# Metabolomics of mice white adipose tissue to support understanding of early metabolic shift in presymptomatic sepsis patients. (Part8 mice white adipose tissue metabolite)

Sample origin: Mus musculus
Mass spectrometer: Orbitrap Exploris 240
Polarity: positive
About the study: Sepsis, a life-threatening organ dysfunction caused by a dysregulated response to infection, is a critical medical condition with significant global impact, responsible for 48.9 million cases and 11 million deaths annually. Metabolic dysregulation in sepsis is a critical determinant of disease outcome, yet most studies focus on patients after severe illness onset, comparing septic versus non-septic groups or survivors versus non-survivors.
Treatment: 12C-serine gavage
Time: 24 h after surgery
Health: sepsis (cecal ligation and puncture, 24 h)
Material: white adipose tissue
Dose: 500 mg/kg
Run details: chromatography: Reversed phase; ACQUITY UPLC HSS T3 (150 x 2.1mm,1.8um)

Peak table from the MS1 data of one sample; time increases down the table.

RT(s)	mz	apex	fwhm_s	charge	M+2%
369	172.097	6.3e4	5	-	-
370	188.071	2.9e5	3	-	-
370	282.170	2.0e5	4	-	-
370	205.097	1.8e5	3	-	-
370	184.144	1.2e5	5	-	-
370	405.777	8.8e4	5	-	-
370	667.950	7.4e4	8	2	-
370	179.128	1.7e5	3	-	-
370	445.970	1.6e5	7	-	-
370	201.110	6.4e4	3	-	-
370	670.396	6.3e4	3	-	-
371	708.076	3.7e5	3	3	-
371	531.309	1.7e5	3	2	-
371	531.560	1.6e5	3	-	-
371	177.076	1.1e5	4	-	-
371	433.791	9.1e4	3	2	-
372	209.138	4.5e5	3	-	-
372	646.304	1.7e5	3	-	-
372	127.125	7.3e4	3	-	-
372	160.133	5.8e4	5	-	-
373	171.115	2.4e5	3	-	-
373	109.101	1.8e5	3	-	-
373	185.115	1.2e5	3	-	-
373	517.356	6.5e4	3	2	-
374	135.102	5.3e5	3	-	-
374	73.065	3.3e5	3	-	-
374	374.239	3.1e5	4	1	-
374	357.212	2.0e5	4	-	-
374	173.081	9.2e4	3	-	-
374	190.107	9.0e4	3	-	-
374	512.237	6.9e4	3	-	-
375	432.280	2.0e5	3	-	-
375	198.185	5.8e4	66	-	-
376	372.186	4.5e5	3	-	-
376	187.144	1.9e5	4	-	-
376	170.118	1.2e5	4	-	-
377	209.138	4.2e5	4	-	-
377	69.070	7.4e4	12	-	-
377	133.076	2.4e5	3	-	-
377	157.086	1.2e5	6	-	-
378	122.096	1.1e5	5	-	-
378	248.149	6.2e4	3	-	-
379	294.861	5.3e5	4	3	-
379	330.212	2.3e5	4	-	-
379	341.181	2.1e5	3	-	-
379	263.149	7.8e4	4	-	-
380	227.175	3.5e5	5	1	-
380	169.086	3.3e5	4	1	-
380	231.170	2.5e5	3	-	-
380	344.207	1.7e5	3	-	-
380	828.424	1.0e5	3	-	-
380	791.909	6.7e4	3	2	-
380	882.569	5.9e4	4	-	-
380	187.096	1.6e5	4	-	-
380	199.144	1.5e5	4	-	-
380	204.123	1.3e5	4	-	-
380	388.233	1.3e5	3	-	-
380	109.065	1.2e5	5	-	-
380	284.170	1.0e5	3	-	-
380	267.144	9.8e4	3	-	-
380	827.922	9.7e4	3	3	-
380	266.147	9.6e4	5	-	-
380	950.290	8.9e4	3	-	-
380	540.029	8.5e4	7	3	-
380	211.094	7.2e4	53	-	-
380	154.123	6.6e4	5	-	-
380	405.524	5.7e4	7	-	-
381	278.186	5.8e5	3	2	-
381	183.102	4.6e5	6	1	-
381	794.413	1.1e5	3	3	-
381	152.020	1.0e5	4	-	-
381	953.293	9.5e4	3	-	-
381	223.094	9.4e4	21	-	-
381	794.246	9.1e4	3	3	-
381	953.094	9.0e4	3	-	-
381	952.893	8.3e4	3	-	-
381	298.201	7.6e4	2	-	-
382	418.265	3.1e5	3	1	-
382	239.137	2.1e5	4	-	-
382	172.133	1.9e5	4	-	-
382	149.023	7.8e4	6	-	-
382	112.112	6.3e4	4	-	-
382	405.274	6.2e4	8	-	-
382	503.325	5.6e5	3	1	33
382	252.166	4.1e5	3	2	-
382	225.110	1.4e5	17	-	-
382	156.138	1.2e5	3	-	-
383	416.228	2.5e5	3	1	-
383	253.227	1.2e5	3	-	-
383	287.081	8.1e4	3	-	-
384	253.164	5.5e5	3	1	-
384	416.212	3.5e5	3	-	-
384	188.152	3.5e5	3	-	-
384	102.091	1.6e5	17	-	-
384	283.213	1.1e5	4	-	-
384	128.131	9.3e4	3	-	-
384	199.097	8.4e4	7	-	-
384	181.086	7.0e4	7	-	-
385	419.775	2.4e5	3	2	-
385	278.233	1.6e5	4	-	-
385	211.144	1.2e5	5	-	-
385	180.102	8.6e4	4	-	-
385	581.380	7.8e4	3	-	-
385	197.128	6.2e4	4	-	-
385	237.133	6.2e4	3	-	-
386	149.074	4.3e5	3	-	-
386	301.119	3.3e5	3	-	-
386	261.127	2.7e5	3	-	-
386	279.136	1.7e5	4	-	-
386	358.222	3.8e5	3	-	-
386	207.099	6.7e4	4	-	-
387	129.055	1.7e5	3	-	-
387	374.239	1.6e5	4	-	-
388	234.134	5.0e5	3	-	-
388	202.180	3.4e5	3	-	-
388	156.102	2.8e5	3	-	-
388	81.070	1.9e5	4	-	-
388	270.191	1.1e5	5	-	-
388	174.112	1.1e5	3	-	-
388	462.291	1.0e5	3	-	-
388	104.071	9.1e4	8	-	-
388	188.128	8.1e4	4	-	-
388	292.176	8.0e4	3	-	-
388	196.094	6.1e4	3	-	-
389	583.377	5.9e5	6	2	-
389	389.588	3.7e5	5	3	-
389	298.097	9.3e4	3	-	-
389	460.239	2.2e5	3	-	-
389	328.196	1.9e5	3	-	-
389	650.359	1.6e5	3	3	-
389	222.149	1.3e5	6	-	-
390	504.259	2.7e5	3	-	-
390	158.118	1.7e5	6	-	-
390	258.170	1.2e5	3	-	-
391	218.139	1.0e5	4	-	-
391	179.128	9.4e4	7	-	-
391	209.165	6.3e4	3	-	-
391	414.249	3.7e5	4	-	-
391	185.078	2.8e5	3	-	-
391	145.086	2.3e5	3	-	-
391	665.289	1.3e5	3	2	-
391	191.128	9.7e4	5	-	-
392	297.191	1.8e5	4	-	-
392	160.133	1.1e5	4	-	-
393	154.123	8.5e4	4	-	-
393	357.214	8.2e4	3	-	-
393	282.191	7.2e4	3	-	-
393	372.202	4.2e5	3	-	-
393	195.088	3.1e5	3	-	-
393	418.265	2.1e5	3	-	-
393	478.241	1.2e5	3	-	-
393	213.073	1.2e5	2	-	-
393	506.318	7.0e4	3	-	-
394	503.325	5.9e5	3	1	32
394	253.164	2.6e5	3	-	-
394	504.265	1.7e5	3	-	-
394	893.788	1.2e5	2	-	-
394	197.081	8.8e4	3	-	-
395	349.217	1.1e5	3	2	-
395	223.154	2.9e5	14	-	-
395	415.254	1.3e5	3	-	-
396	372.223	2.1e5	4	-	-
396	314.217	2.0e5	3	-	-
396	177.091	1.1e5	3	-	-
396	432.783	6.3e4	4	-	-
396	239.126	5.7e4	9	-	-
397	490.286	5.6e5	3	-	-
397	497.480	3.3e5	4	2	-
397	225.160	2.8e5	4	-	-
397	312.165	8.8e4	3	-	-
397	230.175	7.5e4	3	-	-
398	187.096	3.3e5	3	-	-
398	204.123	9.9e4	9	-	-
398	209.078	9.0e4	3	-	-
398	151.075	8.1e4	4	-	-
398	168.066	6.4e4	3	-	-
398	194.081	3.4e5	3	-	-
398	111.080	1.6e5	32	-	-
398	314.175	1.4e5	3	-	-
399	334.222	4.5e5	3	-	-
399	262.165	3.2e5	5	-	-
399	462.291	1.4e5	3	-	-
399	114.066	7.3e4	83	-	-
399	394.754	6.8e4	3	-	-
399	248.113	5.9e4	12	-	-
400	212.118	2.5e5	3	-	-
400	248.900	7.5e4	94	-	-
400	240.080	5.2e5	3	-	-
400	198.160	3.2e5	3	-	-
400	851.469	2.6e5	2	-	-
400	350.254	2.2e5	3	-	-
400	116.986	1.8e5	63	-	-
400	160.133	1.6e5	3	-	-
400	175.090	1.1e5	63	-	-
400	152.071	8.3e4	10	-	-
401	850.968	5.5e5	3	-	-
401	534.312	5.0e5	3	-	-
401	483.646	4.9e5	5	3	-
401	850.716	3.9e5	3	-	-
401	127.013	3.6e5	3	-	-
401	680.976	3.4e5	2	-	-
401	181.059	3.0e5	3	-	-
401	850.465	2.6e5	3	-	-
401	681.177	2.3e5	3	-	-
401	260.081	2.1e5	3	-	-
401	851.218	2.0e5	4	-	-
401	215.093	1.9e5	39	-	-
401	724.966	1.9e5	5	2	-
401	253.116	1.8e5	4	-	-
401	728.670	1.7e5	3	-	-
401	419.316	1.3e5	60	-	-
401	97.101	1.1e5	5	-	-
401	158.096	1.1e5	188	-	-
401	173.078	1.0e5	7	-	-
401	233.174	9.5e4	11	-	-
401	254.139	9.5e4	5	-	-
401	190.077	8.4e4	50	-	-
401	243.123	8.1e4	16	-	-
401	444.807	7.8e4	44	-	-
401	230.890	7.4e4	9	-	-
401	111.055	6.5e4	21	-	-
402	416.249	3.2e5	3	-	-
402	143.107	2.8e5	24	-	-
402	186.113	1.5e5	4	-	-
402	728.921	1.5e5	3	-	-
402	115.037	1.2e5	66	-	-
402	255.232	1.0e5	76	-	-
402	172.097	9.7e4	4	-	-
402	89.071	8.4e4	178	-	-
402	144.102	8.2e4	59	-	-
402	216.085	7.8e4	7	-	-
402	175.036	7.1e4	184	-	-
402	148.097	6.9e4	187	-	-
402	332.860	6.5e4	5	-	-
402	136.990	5.9e4	75	-	-
402	226.081	3.1e5	2	-	-
402	354.285	1.9e5	178	-	-
402	199.126	1.7e5	21	-	-
402	358.243	1.5e5	7	-	-
402	363.237	8.1e4	4	-	-
402	123.092	7.1e4	56	-	-
402	253.068	7.0e4	21	-	-
403	267.180	3.4e5	7	-	-
403	165.091	2.5e5	5	-	-
403	506.317	1.6e5	5	-	-
403	412.209	1.6e5	3	-	-
403	148.039	1.3e5	6	-	-
403	149.117	1.3e5	3	-	-
403	248.113	6.5e4	5	-	-
404	73.065	3.7e5	6	-	-
404	129.091	1.2e5	8	-	-
404	887.485	1.1e5	3	2	-
404	207.099	8.1e4	3	-	-
404	149.096	7.4e4	12	-	-
404	139.112	6.8e4	13	-	-
404	240.181	4.8e5	3	-	-
404	393.755	3.9e5	4	2	-
404	578.338	3.2e5	3	-	-
404	394.755	1.4e5	4	2	-
404	117.055	1.3e5	7	-	-
404	103.075	9.8e4	7	-	-
404	262.839	7.6e4	3	-	-
404	331.079	6.7e4	4	-	-
405	306.191	4.0e5	3	-	-
405	194.025	1.1e5	5	-	-
405	271.115	9.7e4	4	-	-
406	206.154	4.7e5	4	1	-
406	123.117	4.5e5	3	-	-
406	310.150	3.5e5	5	1	-
406	209.115	3.1e5	3	-	-
406	151.112	1.3e5	5	-	-
406	169.133	6.0e4	4	-	-
406	135.969	5.9e4	11	-	-
406	460.275	2.3e5	3	-	-
406	293.132	2.3e5	5	-	-
406	550.343	1.1e5	3	-	-
406	253.141	6.1e4	11	-	-
407	315.105	6.2e5	5	1	-
407	233.102	4.7e5	5	1	-
407	293.123	2.1e5	4	-	-
407	324.166	1.1e5	5	-	-
407	244.154	7.2e4	20	-	-
407	490.806	5.9e4	4	-	-
408	346.324	5.0e5	3	3	-
408	311.686	2.1e5	3	-	-
408	622.365	1.6e5	3	-	-
408	518.983	1.5e5	3	-	-
408	402.270	1.1e5	3	-	-
408	117.070	8.5e4	4	-	-
408	70.065	6.9e4	11	-	-
408	105.070	6.0e4	6	-	-
408	91.054	5.9e4	7	-	-
408	193.143	5.9e5	5	-	-
408	698.613	4.8e5	3	1	-
408	931.147	3.6e5	3	3	-
408	699.365	3.1e5	3	-	-
408	215.125	3.1e5	5	-	-
408	117.091	2.5e5	12	-	-
408	88.022	2.4e5	3	-	-
408	311.207	1.6e5	5	-	-
408	260.186	1.3e5	3	-	-
408	297.217	1.2e5	3	-	-
409	188.093	2.5e5	3	-	-
409	328.233	1.8e5	4	-	-
409	127.075	1.4e5	24	-	-
409	167.070	7.5e4	3	-	-
409	316.212	5.8e4	3	-	-
410	143.070	2.1e5	3	-	-
410	504.302	1.8e5	3	-	-
410	350.217	1.5e5	3	-	-
410	131.052	9.9e4	3	-	-
410	203.139	8.6e4	3	-	-
410	283.152	5.9e4	5	-	-
410	304.696	2.7e5	3	-	-
410	296.183	2.1e5	3	-	-
410	333.699	1.9e5	3	-	-
410	342.212	1.4e5	3	-	-
411	153.091	3.1e5	6	-	-
411	125.096	3.1e5	20	-	-
411	152.107	2.9e5	3	-	-
411	202.144	2.6e5	4	-	-
411	135.080	2.0e5	3	-	-
411	142.123	2.0e5	4	-	-
411	203.128	1.2e5	4	-	-
411	231.123	1.1e5	4	-	-
411	279.170	9.3e4	3	-	-
411	184.133	9.2e4	9	-	-
411	182.118	7.8e4	4	-	-
411	284.207	7.5e4	7	-	-
411	124.112	7.0e4	3	-	-
412	232.154	3.0e5	3	-	-
412	214.144	1.9e5	3	-	-
412	154.123	1.4e5	5	-	-
412	446.296	9.4e4	4	-	-
412	159.102	7.2e4	3	-	-
412	103.050	5.9e4	11	-	-
412	364.225	2.1e5	3	-	-
412	210.089	1.2e5	4	-	-
412	139.075	8.7e4	61	-	-
412	242.115	8.1e4	3	-	-
412	229.107	6.7e4	3	-	-
413	109.101	4.7e5	7	-	-
413	326.709	4.6e5	3	-	-
413	335.223	2.4e5	3	-	-
413	318.196	1.9e5	3	-	-
413	187.133	1.8e5	5	-	-
413	548.328	1.5e5	3	-	-
413	255.121	1.1e5	6	-	-
413	287.149	1.0e5	43	-	-
413	119.085	8.4e4	5	-	-
413	67.054	8.2e4	4	-	-
414	163.039	2.7e5	3	-	-
414	149.023	1.9e5	4	-	-
414	372.259	1.7e5	5	-	-
414	241.068	4.8e5	3	-	-
414	140.107	4.7e5	3	-	-
414	95.085	4.2e5	7	-	-
414	283.105	3.0e5	3	-	-
414	112.112	1.6e5	3	-	-
414	237.170	1.3e5	8	-	-
414	127.112	8.4e4	11	-	-
415	348.722	5.9e5	2	2	-
415	696.438	5.6e5	3	-	-
415	357.236	4.1e5	3	2	-
415	386.238	3.1e5	3	-	-
415	490.322	7.5e4	5	-	-
416	239.089	2.8e5	3	-	-
416	155.070	2.5e5	3	-	-
416	199.096	1.7e5	5	-	-
416	111.044	1.4e5	5	-	-
416	104.071	6.1e4	25	-	-
416	350.207	3.5e5	2	-	-
416	102.128	1.0e5	95	-	-
416	136.076	8.9e4	3	-	-
416	71.049	7.3e4	39	-	-
417	498.804	6.1e5	5	2	-
417	298.163	2.5e5	2	-	-
417	87.044	2.3e5	4	-	-
417	408.251	2.3e5	3	-	-
417	201.112	1.4e5	4	-	-
417	416.285	1.1e5	4	-	-
417	223.094	7.0e4	10	-	-
418	227.175	4.4e5	3	-	-
418	294.179	4.3e5	3	-	-
418	370.736	3.4e5	3	-	-
418	272.197	2.9e5	3	-	-
418	740.464	2.8e5	3	-	-
418	662.857	2.0e5	3	2	-
418	177.112	1.1e5	3	-	-
418	453.344	4.3e5	3	-	-
418	115.075	3.4e5	4	-	-
418	182.190	3.1e5	3	-	-
418	933.524	2.5e5	3	-	-
418	430.265	2.0e5	3	-	-
418	933.348	2.0e5	6	-	-
418	933.585	1.9e5	5	-	-
418	231.135	1.9e5	5	-	-
418	933.228	1.6e5	6	-	-
418	933.406	1.4e5	3	-	-
418	578.040	9.5e4	9	3	-
